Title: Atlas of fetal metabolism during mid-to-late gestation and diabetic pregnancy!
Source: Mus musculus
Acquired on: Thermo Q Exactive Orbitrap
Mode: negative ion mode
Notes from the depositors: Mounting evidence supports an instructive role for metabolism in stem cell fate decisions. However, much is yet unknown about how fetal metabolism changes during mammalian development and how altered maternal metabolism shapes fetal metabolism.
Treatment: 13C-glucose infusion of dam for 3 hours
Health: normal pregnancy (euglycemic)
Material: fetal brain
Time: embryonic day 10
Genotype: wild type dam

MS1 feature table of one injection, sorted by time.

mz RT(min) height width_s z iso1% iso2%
533.1005 7.63 3.6e4 12 - - -
99.0431 7.63 3.3e4 51 - - -
275.0862 7.63 2.8e4 18 - - -
213.0760 7.63 2.6e4 49 - - -
263.0072 7.68 3.1e5 21 - - -
613.1554 7.68 2.1e5 12 1 62 -
328.0558 7.68 2.0e5 15 - - -
166.0157 7.68 1.6e5 24 - - -
324.0912 7.68 1.1e5 21 - - -
593.1393 7.68 1.1e5 12 - - -
271.0584 7.68 9.8e4 15 - - -
338.0706 7.68 9.1e4 18 - - -
293.0403 7.68 7.5e4 18 - - -
322.0759 7.68 7.1e4 15 - - -
498.0989 7.68 7.1e4 12 - - -
295.0915 7.68 6.1e4 21 - - -
339.0603 7.68 5.4e4 18 - - -
153.5305 7.68 4.9e4 21 - - -
129.5387 7.68 4.8e4 24 - - -
74.0224 7.68 4.2e4 36 - - -
289.0682 7.73 2.3e5 21 1 21 -
521.1278 7.73 2.0e5 12 - - -
307.1123 7.73 2.0e5 18 - - -
306.0176 7.73 1.8e5 18 - - -
272.0870 7.73 1.6e5 24 - - -
130.9989 7.73 1.4e5 12 - - -
264.1069 7.73 1.4e5 21 - - -
306.0886 7.73 1.3e5 18 - - -
444.1687 7.73 1.2e5 21 - - -
148.0301 7.73 1.2e5 18 - - -
193.0333 7.73 1.1e5 27 - - -
291.0749 7.73 1.1e5 18 - - -
328.1254 7.73 1.0e5 18 - - -
302.0968 7.73 1.0e5 18 - - -
341.1060 7.73 8.7e4 24 - - -
306.0977 7.73 6.7e4 15 - - -
76.5186 7.73 6.4e4 21 - - -
276.1082 7.73 4.8e4 23 - - -
143.0439 7.73 4.4e4 15 - - -
214.0139 7.73 4.2e4 15 - - -
146.0908 7.78 2.1e5 12 - - -
151.9999 7.78 1.8e5 20 - - -
306.1313 7.78 1.5e5 24 - - -
292.0658 7.78 1.1e5 23 - - -
146.0155 7.78 8.3e4 79 - - -
672.2032 7.78 6.3e4 15 - - -
144.0646 7.78 5.7e4 27 - - -
819.2549 7.78 5.6e4 12 - - -
170.0439 7.78 5.4e4 39 - - -
135.5386 7.78 4.8e4 21 - - -
317.0850 7.78 4.1e4 27 - - -
637.1875 7.78 4.0e4 12 - - -
158.1247 7.78 3.3e4 421 - - -
86.0229 7.78 3.2e4 39 - - -
219.0489 7.78 2.7e4 23 - - -
119.0329 7.83 2.4e5 76 - - -
146.0676 7.83 2.0e5 15 - - -
293.0969 7.83 2.0e5 20 - - -
96.9589 7.83 1.3e5 9 - - -
361.0989 7.83 1.1e5 18 - - -
469.1222 7.83 1.1e5 18 1 29 -
315.0783 7.83 9.1e4 30 - - -
282.0266 7.83 9.1e4 42 - - -
295.1032 7.83 8.1e4 20 - - -
544.1631 7.83 6.0e4 18 - - -
359.1654 7.83 5.9e4 15 - - -
170.0322 7.83 5.9e4 24 - - -
169.0289 7.83 5.8e4 27 - - -
301.1128 7.83 5.8e4 27 - - -
193.0243 7.83 4.9e4 63 - - -
247.0914 7.83 4.9e4 30 - - -
329.0278 7.83 4.8e4 18 - - -
107.0434 7.83 4.4e4 12 - - -
727.2281 7.83 4.3e4 12 - - -
316.0816 7.83 4.1e4 30 - - -
266.0391 7.83 4.0e4 27 - - -
243.0602 7.83 3.9e4 18 - - -
157.0849 7.83 3.8e4 109 - - -
296.1066 7.83 3.7e4 15 - - -
479.1708 7.83 3.6e4 12 - - -
202.0012 7.83 3.1e4 18 - - -
498.1430 7.83 2.5e4 27 - - -
180.0279 7.83 2.5e4 24 - - -
228.0621 7.88 2.9e5 21 - - -
200.0543 7.88 2.8e5 18 1 23 19
104.0607 7.88 2.3e5 24 - - -
168.0257 7.88 2.2e5 30 - - -
244.0679 7.88 2.1e5 18 - - -
476.1611 7.88 1.5e5 18 1 47 -
96.9703 7.88 1.4e5 21 - - -
96.9640 7.88 1.4e5 15 - - -
244.0120 7.88 1.3e5 21 - - -
204.0491 7.88 1.3e5 20 - - -
337.1255 7.88 1.2e5 27 - - -
512.1737 7.88 1.1e5 15 1 31 -
294.0999 7.88 9.9e4 20 - - -
242.0776 7.88 8.7e4 21 - - -
351.0911 7.88 8.0e4 30 - - -
154.0251 7.88 7.7e4 21 - - -
149.0476 7.88 7.6e4 18 - - -
478.1678 7.88 7.0e4 18 - - -
209.0674 7.88 6.5e4 15 - - -
287.0989 7.88 6.4e4 18 - - -
96.9545 7.88 6.4e4 12 - - -
96.9718 7.88 6.2e4 21 - - -
291.0815 7.88 5.9e4 12 - - -
156.0644 7.88 5.0e4 67 - - -
293.0687 7.88 4.5e4 15 - - -
105.0641 7.88 4.5e4 15 - - -
423.0265 7.88 4.4e4 21 - - -
189.0384 7.88 4.4e4 73 - - -
138.9780 7.88 4.2e4 18 - - -
72.0072 7.88 3.3e4 21 - - -
243.0730 7.88 3.2e4 15 - - -
214.0098 7.88 3.0e4 12 - - -
183.0536 7.88 2.7e4 12 - - -
152.0333 7.88 2.6e4 87 - - -
146.0553 7.92 2.8e5 21 1 14 37
659.2261 7.92 2.4e5 21 1 66 53
548.1860 7.92 1.8e5 18 1 23 -
146.0526 7.92 1.6e5 21 - - -
226.0464 7.92 1.5e5 24 - - -
294.0488 7.92 1.4e5 15 - - -
146.0293 7.92 1.4e5 18 - - -
695.2388 7.92 1.4e5 15 1 43 30
146.0344 7.92 1.4e5 24 - - -
842.2912 7.92 1.2e5 18 1 59 48
190.0337 7.92 1.1e5 64 - - -
245.0545 7.92 1.0e5 18 - - -
258.0365 7.92 9.4e4 18 - - -
135.0376 7.92 8.5e4 12 - - -
162.9557 7.92 7.4e4 913 - - -
257.0888 7.92 6.4e4 12 - - -
218.0334 7.92 6.1e4 18 - - -
167.0329 7.92 5.8e4 24 - - -
357.1310 7.92 5.5e4 30 - - -
250.0911 7.92 5.1e4 18 - - -
441.1009 7.92 5.0e4 12 - - -
878.3031 7.92 4.0e4 12 - - -
118.9495 7.92 3.4e4 21 - - -
267.0714 7.92 3.4e4 24 - - -
117.0537 7.92 3.2e4 143 - - -
128.0179 7.92 3.1e4 18 - - -
156.0280 7.98 2.8e5 21 1 9 -
96.9645 7.98 1.4e5 18 - - -
283.1028 7.98 8.7e4 18 - - -
174.0214 7.98 8.3e4 22 - - -
343.0883 7.98 8.2e4 18 - - -
180.9499 7.98 7.9e4 27 - - -
673.2410 7.98 7.0e4 15 1 47 -
349.1175 7.98 5.6e4 27 - - -
182.9784 7.98 3.0e4 24 - - -
132.0372 7.98 2.9e4 19 - - -
249.1476 7.98 2.8e4 194 - - -
100.0384 7.98 2.6e4 39 - - -
127.0744 7.98 1.9e4 15 - - -
96.9789 8.02 1.7e5 25 - - -
174.0541 8.02 1.3e5 12 - - -
213.0148 8.02 8.9e4 21 - - -
182.9368 8.02 8.8e4 76 - - -
490.1766 8.02 7.5e4 18 - - -
526.1891 8.02 5.6e4 15 - - -
856.3052 8.02 4.4e4 12 - - -
173.0909 8.02 3.9e4 15 - - -
175.0167 8.02 3.8e4 12 - - -
185.1528 8.02 2.6e4 224 - - -
142.0488 8.07 2.8e5 28 1 7 -
334.1229 8.07 2.2e5 22 - - -
175.0357 8.07 2.0e5 19 - - -
178.0523 8.07 1.7e5 19 - - -
116.0696 8.07 1.6e5 25 - - -
177.0385 8.07 9.2e4 25 - - -
382.0974 8.07 5.2e4 15 - - -
315.0934 8.13 2.5e5 16 1 17 16
283.0958 8.13 1.2e5 25 - - -
321.0847 8.13 1.1e5 25 - - -
131.0805 8.13 1.1e5 19 - - -
132.0231 8.13 1.1e5 19 - - -
397.1266 8.13 1.1e5 25 - - -
182.0410 8.13 1.0e5 25 - - -
247.0374 8.13 9.9e4 25 - - -
132.0103 8.13 8.9e4 19 - - -
357.1039 8.13 7.9e4 16 - - -
160.0813 8.13 7.7e4 19 - - -
182.9533 8.13 6.7e4 64 - - -
301.0631 8.13 4.5e4 13 - - -
89.0419 8.13 4.1e4 19 - - -
278.0497 8.13 3.9e4 39 - - -
317.1106 8.13 3.8e4 19 - - -
365.0485 8.13 3.6e4 74 - - -
349.0858 8.13 3.3e4 13 - - -
184.9505 8.13 2.6e4 127 - - -
194.0276 8.13 2.5e4 71 - - -
131.0329 8.18 2.1e5 25 - - -
374.0828 8.18 1.2e5 19 - - -
71.0120 8.18 1.0e5 158 - - -
392.0934 8.18 8.7e4 19 - - -
191.0071 8.18 7.9e4 28 - - -
243.0966 8.18 7.8e4 22 - - -
191.0255 8.18 7.4e4 32 - - -
